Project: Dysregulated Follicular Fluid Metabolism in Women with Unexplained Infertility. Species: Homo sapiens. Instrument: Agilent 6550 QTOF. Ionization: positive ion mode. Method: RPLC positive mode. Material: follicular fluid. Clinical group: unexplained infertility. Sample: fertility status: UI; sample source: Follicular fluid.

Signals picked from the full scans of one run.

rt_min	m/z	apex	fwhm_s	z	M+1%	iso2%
14.29	486.2598	1.8e3	188	-	-	-
14.35	840.5092	5.0e3	202	1	49	-
14.35	281.2904	4.8e3	227	-	-	-
14.35	540.4371	3.1e3	265	-	-	-
14.35	791.5660	2.9e3	219	-	-	-
14.35	706.5275	2.2e3	250	-	-	-
14.35	899.4830	2.2e3	187	-	-	-
14.35	554.4538	2.1e3	248	-	-	-
14.35	841.6324	1.4e3	115	-	-	-
14.41	648.3863	2.7e3	227	-	-	-
14.41	600.4601	1.7e3	242	-	-	-
14.41	608.2598	1.7e3	170	-	-	-
14.46	710.5083	2.7e3	235	-	-	-
14.46	658.5028	1.9e3	190	-	-	-
14.46	896.4621	1.8e3	164	-	-	-
14.46	114.0892	1.6e3	86	-	-	-
14.53	311.2281	1.5e4	260	-	-	-
14.53	771.5982	6.8e3	214	-	-	-
14.53	890.5281	3.8e3	190	1	58	80
14.53	856.5709	3.8e3	207	-	-	-
14.53	800.6041	3.4e3	124	-	-	-
14.53	313.1864	2.0e3	216	-	-	-
14.53	846.6233	1.6e3	110	-	-	-
14.59	331.2124	1.4e4	216	-	-	-
14.59	866.5267	5.2e3	194	-	-	-
14.59	466.4026	4.1e3	232	-	-	-
14.59	775.5948	3.4e3	208	-	-	-
14.59	209.1204	2.3e3	34	-	-	-
14.59	931.5112	1.7e3	101	-	-	-
14.59	932.6069	1.7e3	159	-	-	-
14.59	366.0663	1.5e3	29	-	-	-
14.64	743.5682	7.7e3	216	-	-	-
14.64	839.5028	3.0e3	206	-	-	-
14.64	842.5158	2.3e3	226	-	-	-
14.64	392.3670	1.9e3	182	-	-	-
14.64	670.4300	1.5e3	37	-	-	-
14.71	757.5472	6.1e3	219	-	-	-
14.71	924.4909	2.9e3	200	-	-	-
14.71	246.2386	2.9e3	243	-	-	-
14.71	308.2019	2.1e3	187	-	-	-
14.71	888.5135	2.0e3	180	-	-	-
14.71	922.4722	1.8e3	136	-	-	-
14.77	792.5791	1.6e4	214	-	-	-
14.77	772.5827	1.2e4	216	-	-	-
14.77	297.2113	8.0e3	236	-	-	-
14.77	422.3773	3.9e3	235	-	-	-
14.77	584.4649	2.5e3	249	-	-	-
14.77	326.2178	2.0e3	223	-	-	-
14.77	910.5242	1.9e3	199	-	-	-
14.77	876.4829	1.4e3	118	-	-	-
14.77	895.6194	1.3e3	31	-	-	-
14.83	742.5646	1.6e4	219	-	-	-
14.83	833.5760	1.3e4	204	-	-	-
14.83	732.5439	1.2e4	219	-	-	-
14.83	774.5911	7.3e3	219	-	-	-
14.83	332.2145	3.9e3	216	-	-	-
14.83	510.4285	3.1e3	245	-	-	-
14.83	893.5396	1.7e3	169	-	-	-
14.83	929.5187	1.3e3	68	-	-	-
14.90	898.4661	2.2e3	179	-	-	-
14.90	886.5064	2.1e3	208	-	-	-
14.97	830.5565	1.0e4	207	-	-	-
14.97	793.5824	7.8e3	218	-	-	-
14.97	773.5798	5.6e3	216	-	-	-
14.97	736.5655	4.0e3	215	-	-	-
14.97	312.2302	3.5e3	236	-	-	-
14.97	868.5348	2.9e3	198	1	59	-
14.97	274.2121	1.7e3	202	-	-	-
14.97	622.6135	1.6e3	176	-	-	-
14.97	802.6171	1.4e3	23	-	-	-
14.97	860.5104	1.4e3	23	-	-	-
15.03	733.5470	5.1e3	219	-	-	-
15.03	328.2256	3.9e3	164	-	-	-
15.03	509.4963	2.9e3	232	-	-	-
15.03	867.5311	2.8e3	201	-	-	-
15.03	909.5311	2.5e3	189	-	-	-
15.03	902.5054	2.4e3	195	-	-	-
15.03	952.5173	1.7e3	136	-	-	-
15.03	182.1869	1.7e3	122	-	-	-
15.03	716.5413	1.6e3	116	-	-	-
15.03	989.4647	1.4e3	19	-	-	-
15.09	756.5439	1.4e4	219	-	-	-
15.09	298.1980	6.2e3	218	-	-	-
15.09	900.4902	2.8e3	223	1	79	-
15.09	372.2495	2.3e3	245	-	-	-
15.09	894.5400	1.6e3	124	-	-	-
15.09	854.5528	1.6e3	86	-	-	-
15.16	864.5110	4.9e3	190	-	-	-
15.16	858.5860	3.4e3	207	-	-	-
15.16	328.2070	2.6e3	34	-	-	-
15.16	151.1090	1.9e3	139	-	-	-
15.21	951.5112	1.8e3	118	-	-	-
15.21	764.5449	1.7e3	83	-	-	-
15.21	884.5083	1.5e3	78	-	-	-
15.21	355.3269	1.5e3	30	-	-	-
15.21	115.0518	1.4e3	53	-	-	-
15.21	953.5217	1.4e3	68	-	-	-
15.21	598.4797	1.3e3	23	-	-	-
15.27	925.5003	2.5e3	199	-	-	-
15.27	530.3409	2.0e3	214	-	-	-
